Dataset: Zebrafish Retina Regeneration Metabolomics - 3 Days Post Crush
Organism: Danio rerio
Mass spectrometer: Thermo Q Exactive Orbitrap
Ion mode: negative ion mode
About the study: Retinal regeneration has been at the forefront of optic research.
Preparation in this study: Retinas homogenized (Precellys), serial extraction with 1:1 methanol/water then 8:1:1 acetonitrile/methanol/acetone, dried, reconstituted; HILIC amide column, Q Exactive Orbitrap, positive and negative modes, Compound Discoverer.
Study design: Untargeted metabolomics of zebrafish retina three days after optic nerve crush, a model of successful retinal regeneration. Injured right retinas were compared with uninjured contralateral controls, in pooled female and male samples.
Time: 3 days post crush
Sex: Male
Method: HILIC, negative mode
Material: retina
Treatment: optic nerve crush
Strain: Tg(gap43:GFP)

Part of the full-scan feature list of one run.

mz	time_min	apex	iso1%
158.938	0.06	5.6e7	-
117.928	0.18	7.0e6	-
101.060	0.18	2.4e6	-
116.928	0.20	6.1e7	0
158.938	0.32	5.2e7	-
133.013	0.38	9.6e6	-
116.928	0.46	5.2e7	0
159.939	0.50	5.4e6	-
87.002	0.53	2.2e6	-
201.057	0.57	6.7e6	7
215.073	0.57	2.1e6	-
265.149	0.57	1.8e6	13
200.061	0.57	1.6e6	7
260.024	0.57	1.4e6	-
187.042	0.59	1.5e8	6
186.045	0.59	3.8e7	3
116.928	0.62	5.1e7	-
126.904	0.62	2.9e6	-
311.169	0.62	2.3e6	17
325.185	0.62	1.6e6	21
112.984	0.67	6.5e8	2
226.979	0.67	8.5e6	-
248.961	0.67	3.1e6	-
212.911	0.67	2.1e6	-
126.952	0.69	5.5e6	-
417.323	0.69	3.6e6	26
239.060	0.69	1.4e6	-
298.356	0.71	6.6e7	19
203.065	0.71	4.3e7	12
206.082	0.71	3.4e7	12
327.234	0.71	3.2e7	24
192.066	0.71	1.4e7	10
297.350	0.71	1.1e7	-
283.265	0.71	7.7e6	21
281.249	0.71	6.9e6	19
303.234	0.71	5.4e6	21
389.292	0.71	3.9e6	24
301.218	0.71	3.9e6	25
277.218	0.71	2.7e6	18
165.040	0.71	2.5e6	-
394.344	0.71	2.4e6	18
244.029	0.71	2.2e6	-
112.983	0.71	2.1e6	-
296.343	0.71	1.5e6	-
255.233	0.73	9.6e6	16
159.939	0.73	4.9e6	-
254.059	0.73	2.5e6	12
223.028	0.73	1.8e6	-
144.045	0.73	1.5e6	-
219.086	0.74	1.6e7	5
84.950	0.74	2.1e6	-
207.012	0.74	1.8e6	-
112.985	0.76	9.8e7	-
185.027	0.76	6.1e6	8
163.033	0.76	6.0e6	-
272.094	0.76	2.2e6	15
157.050	0.76	1.8e6	-
124.991	0.76	1.4e6	-
229.108	0.78	1.6e6	-
116.928	0.80	5.1e7	-
133.013	0.80	1.3e7	-
117.928	0.80	5.7e6	-
155.001	0.80	4.4e6	-
232.925	0.80	4.2e6	-
172.957	0.80	3.3e6	-
164.036	0.80	2.6e6	-
84.008	0.80	2.1e6	-
112.953	0.80	1.8e6	-
110.975	0.81	4.8e6	-
111.978	0.81	2.2e6	-
211.018	0.81	1.7e6	-
115.920	0.81	1.6e6	-
293.177	0.83	5.1e6	18
171.102	0.83	2.8e6	10
155.034	0.83	1.7e6	-
161.913	0.85	5.8e6	-
131.061	0.85	4.9e6	8
112.985	0.87	3.9e7	-
280.032	0.87	4.2e6	8
217.035	0.87	3.7e6	10
149.060	0.87	1.5e6	-
146.965	0.88	5.6e6	-
158.938	0.90	4.0e7	-
116.928	0.90	2.9e7	-
242.176	0.90	3.7e6	-
177.040	0.92	3.0e6	-
163.039	0.92	1.5e6	-
116.928	0.94	2.9e7	-
129.055	0.94	8.0e6	-
134.072	0.94	1.8e6	-
185.009	0.95	7.4e6	8
297.135	0.97	2.2e6	-
145.048	0.97	1.6e6	-
357.156	0.97	1.5e6	-
136.891	0.99	4.4e6	-
298.042	0.99	2.6e6	9
183.934	0.99	1.6e6	-
134.894	1.00	7.7e6	-
285.136	1.04	6.8e7	15
345.158	1.04	1.7e7	18
321.113	1.04	7.0e6	16
348.132	1.04	1.4e6	16
121.029	1.06	5.0e6	-
116.928	1.11	4.4e7	0
114.016	1.18	1.2e7	-
121.029	1.18	8.9e6	7
111.019	1.18	1.9e6	-
129.018	1.18	1.6e6	-
116.928	1.23	5.4e7	0
158.938	1.23	5.1e7	-
135.075	1.23	2.7e7	-
117.928	1.23	6.2e6	-
159.939	1.23	5.8e6	-
129.055	1.23	3.9e6	7
114.016	1.27	4.3e8	3
111.019	1.27	5.4e7	-
115.003	1.27	5.7e6	5
113.013	1.28	2.6e6	-
113.019	1.32	7.2e6	4
115.003	1.32	5.4e6	5
114.014	1.32	2.4e6	-
208.065	1.35	3.2e6	-
114.933	1.35	2.4e6	-
114.016	1.37	4.8e8	3
111.019	1.37	5.7e7	4
251.025	1.37	2.5e6	7
114.016	1.41	4.9e8	3
117.928	1.41	5.6e6	-
80.916	1.41	3.8e6	-
160.937	1.41	1.7e6	5
158.938	1.42	5.3e7	-
78.918	1.42	9.6e6	-
159.939	1.42	6.2e6	-
166.050	1.42	3.1e6	-
208.065	1.44	3.8e6	-
114.016	1.46	3.9e8	-
116.021	1.46	1.5e7	-
78.918	1.48	4.3e7	-
160.842	1.48	2.5e6	-
163.006	1.49	5.8e6	6
116.928	1.51	3.3e7	-
160.842	1.51	3.4e6	-
180.827	1.51	1.9e6	-
78.918	1.53	4.9e7	-
184.823	1.53	1.7e6	-
116.928	1.55	3.2e7	-
180.842	1.55	9.9e6	-
178.844	1.55	9.8e6	-
182.825	1.55	3.6e6	-
219.175	1.55	2.2e6	-
158.844	1.55	1.7e6	-
80.916	1.56	4.7e7	-
111.019	1.62	1.8e7	-
116.928	1.63	3.9e7	-
114.016	1.65	1.5e8	-
117.928	1.70	5.3e6	-
99.008	1.70	1.8e6	6
131.034	1.70	1.6e6	5
158.938	1.76	5.3e7	-
133.013	1.76	9.4e6	-
116.928	1.77	4.9e7	0
159.939	1.81	6.1e6	-
155.001	1.81	4.4e6	-
117.928	1.83	6.2e6	-
136.040	1.86	5.6e6	-
158.938	1.89	6.7e7	-
133.013	1.89	1.3e7	5
114.933	1.89	3.6e6	-
232.925	1.89	3.0e6	-
172.957	1.89	2.3e6	4
116.928	1.91	7.0e7	0
117.928	1.91	7.9e6	8
159.939	1.91	7.8e6	-
287.995	1.91	6.4e6	7
84.008	1.91	2.7e6	-
293.177	1.91	1.7e6	18
151.061	1.91	1.4e6	5
112.985	1.91	1.4e6	-
136.040	1.95	3.2e7	7
158.938	2.07	6.8e7	-
116.928	2.07	6.6e7	-
156.944	2.09	3.7e6	-
101.023	2.09	3.3e6	5
122.975	2.09	2.0e6	-
159.939	2.10	7.6e6	-
160.937	2.10	2.0e6	4
115.039	2.12	2.1e6	6
116.928	2.17	6.3e7	0
134.046	2.21	8.9e6	-
89.023	2.21	2.4e6	-
159.939	2.26	8.3e6	9
159.942	2.26	1.5e6	-
116.928	2.31	6.3e7	-
136.891	2.31	1.4e6	-
71.013	2.35	2.7e6	4
170.023	2.35	1.5e6	-
134.046	2.40	4.1e7	5
233.973	2.40	1.5e6	-
116.928	2.42	6.4e7	0
155.001	2.44	5.7e6	-
133.013	2.45	7.4e6	5
116.928	2.51	6.3e7	-
158.938	2.51	6.0e7	-
121.029	2.51	2.2e6	-
84.008	2.51	1.8e6	-
133.013	2.56	6.4e6	-
117.928	2.58	6.7e6	-
117.055	2.58	3.4e6	7
183.934	2.59	1.4e6	-
141.016	2.63	5.3e6	-
216.854	2.63	2.6e6	-
141.016	2.66	5.0e6	-
155.001	2.68	6.3e6	-
109.040	2.68	3.6e6	6
145.050	2.68	1.4e6	8
134.046	2.75	1.0e7	5
155.001	2.77	5.6e6	-
302.067	2.78	1.1e7	12
326.111	2.80	2.3e7	13
134.046	2.80	1.1e7	5
266.090	2.80	7.5e6	11
178.051	2.80	1.8e6	11
351.107	2.80	1.5e6	16
135.030	2.82	2.3e7	-
136.891	2.82	3.0e6	-
143.107	2.82	1.8e6	-
234.957	2.89	3.5e6	-
84.008	2.89	2.2e6	4
402.129	2.89	1.9e6	19
135.032	2.89	1.4e6	-
116.928	2.91	4.2e7	-
136.027	2.91	3.3e6	6
171.007	2.91	2.8e6	6
293.052	2.91	1.9e6	11
135.030	2.92	2.5e8	5
379.102	2.92	3.6e6	16
328.079	2.92	2.4e6	13
158.938	2.94	3.6e7	-
212.102	2.94	3.2e6	5
243.063	2.96	1.5e7	10
279.040	2.96	9.4e6	10
119.034	2.96	4.2e6	-
303.084	2.96	2.4e6	-
360.999	2.96	2.2e6	9
143.107	2.96	1.9e6	-
306.059	2.96	1.7e6	9
134.894	3.05	9.2e6	-
136.891	3.05	3.0e6	-
339.051	3.05	2.6e6	11
94.980	3.06	5.3e6	1
117.928	3.08	4.9e6	-
109.040	3.08	2.9e6	-
194.906	3.08	2.8e6	-
216.854	3.13	2.1e6	-
116.928	3.15	4.6e7	0
141.016	3.15	4.1e6	-
117.928	3.17	5.2e6	-
164.057	3.17	2.7e6	-
89.023	3.24	2.7e6	-
190.051	3.24	1.5e6	12
112.051	3.26	1.2e8	5
112.051	3.27	1.5e8	4
113.048	3.27	1.6e6	5
112.051	3.29	1.4e8	5
133.013	3.29	5.4e6	-
119.034	3.29	4.3e6	-
113.054	3.31	6.3e6	2
84.008	3.31	2.4e6	-
236.079	3.31	1.4e6	10
149.045	3.33	3.3e6	-
155.001	3.34	5.0e6	-
101.060	3.36	1.7e6	-
209.067	3.36	1.4e6	9
116.928	3.38	3.4e7	-
185.022	3.38	2.5e6	6
116.928	3.41	3.9e7	-
117.928	3.41	4.4e6	-
136.891	3.43	1.7e6	-
250.952	3.45	2.9e6	6
151.025	3.47	9.4e7	5
253.093	3.50	1.1e7	9
229.049	3.50	2.4e6	8
119.034	3.52	4.3e6	-
190.054	3.52	2.8e6	7
160.935	3.55	7.9e6	-
155.001	3.55	5.2e6	-
178.017	3.57	1.6e7	5
87.008	3.60	2.2e6	4
158.939	3.62	1.5e7	-
160.935	3.62	1.4e7	-
194.906	3.62	6.2e6	-
155.001	3.62	5.3e6	-
216.854	3.62	2.8e6	-
166.017	3.66	5.5e6	-
119.034	3.67	4.2e6	-
145.050	3.69	1.8e6	7
155.001	3.71	5.3e6	-
166.017	3.73	1.7e7	4
160.935	3.73	1.4e7	1
117.055	3.73	3.0e6	6
238.913	3.73	2.5e6	-
161.935	3.76	1.6e6	12
116.928	3.78	2.1e7	-
626.348	3.80	1.4e6	35
174.964	3.81	1.6e6	6
134.894	3.83	2.5e7	-
136.891	3.85	6.3e6	-
119.034	3.85	3.9e6	-
92.927	3.85	2.6e6	-
164.839	3.85	2.5e6	-
154.062	3.85	2.4e6	6
94.924	3.85	1.6e6	-
132.867	3.88	2.4e6	-
134.864	3.88	1.4e6	-
132.899	3.90	1.4e6	-
150.041	3.99	3.9e6	-
137.891	4.01	1.4e6	7
136.891	4.02	1.4e7	-
196.028	4.02	5.8e6	6
162.842	4.02	3.4e6	-
163.840	4.04	4.5e6	-
133.014	4.04	4.4e6	6
187.016	4.04	2.2e6	-
267.074	4.06	1.5e8	10
186.018	4.06	1.3e8	5
303.051	4.06	1.1e8	11
222.077	4.06	1.3e7	12
268.071	4.06	2.1e6	10
198.954	4.06	1.6e6	-
252.942	4.06	1.5e6	-
150.041	4.08	2.7e8	5
134.894	4.08	4.7e7	0
124.990	4.08	6.5e6	-
135.894	4.08	5.0e6	7
151.038	4.08	4.5e6	6
165.837	4.08	4.4e6	-
164.839	4.08	3.4e6	-
243.172	4.08	3.4e6	15
208.935	4.08	2.6e6	-
167.834	4.08	1.4e6	12
180.052	4.11	5.3e6	-
152.002	4.11	1.9e6	-
124.990	4.13	3.6e7	2
134.894	4.13	3.3e7	-
116.928	4.15	1.4e7	-
393.073	4.15	2.6e6	13
119.034	4.16	4.2e6	-
132.867	4.16	1.5e6	-
155.001	4.18	4.9e6	-
160.935	4.20	6.9e6	-
116.928	4.25	2.3e7	-
158.939	4.25	8.4e6	-
119.034	4.25	4.3e6	-
194.906	4.27	9.1e6	-
159.939	4.27	3.1e6	-
143.107	4.27	1.9e6	-
160.935	4.29	7.9e6	1
216.854	4.29	1.7e6	-
238.913	4.29	1.5e6	-
116.928	4.30	2.5e7	-
155.001	4.32	5.9e6	-
155.001	4.39	7.4e6	2
236.079	4.39	6.3e6	10
116.928	4.42	2.4e7	-
158.939	4.42	1.0e7	-
208.935	4.42	4.9e6	-
210.932	4.42	2.0e6	-
229.156	4.42	1.9e6	12
272.884	4.44	2.9e6	-
103.039	4.48	4.4e6	5
203.082	4.49	8.1e6	11
103.039	4.49	7.5e6	3
286.913	4.49	1.4e6	-
141.016	4.53	5.0e6	-
160.935	4.53	2.7e6	-
103.039	4.55	2.3e7	5
170.091	4.56	2.1e6	-
103.039	4.58	2.9e7	4
116.928	4.60	2.4e7	-
164.071	4.60	5.3e6	-
170.091	4.62	9.9e7	3
103.039	4.62	3.1e7	4
242.079	4.62	2.4e6	9
169.088	4.63	5.5e6	-
287.995	4.63	3.7e6	7
266.080	4.63	3.1e6	4
344.058	4.63	1.6e6	10
153.065	4.63	1.4e6	-
119.034	4.65	4.7e6	-
116.928	4.69	1.9e7	-
141.016	4.72	6.5e6	4
116.928	4.74	2.5e7	-
89.023	4.74	3.1e6	-
158.938	4.76	1.5e7	2
234.976	4.76	3.6e6	6
117.928	4.76	3.0e6	-
235.974	4.76	2.6e6	2
159.939	4.76	2.1e6	7
119.034	4.77	5.4e6	-
103.039	4.77	2.8e6	-
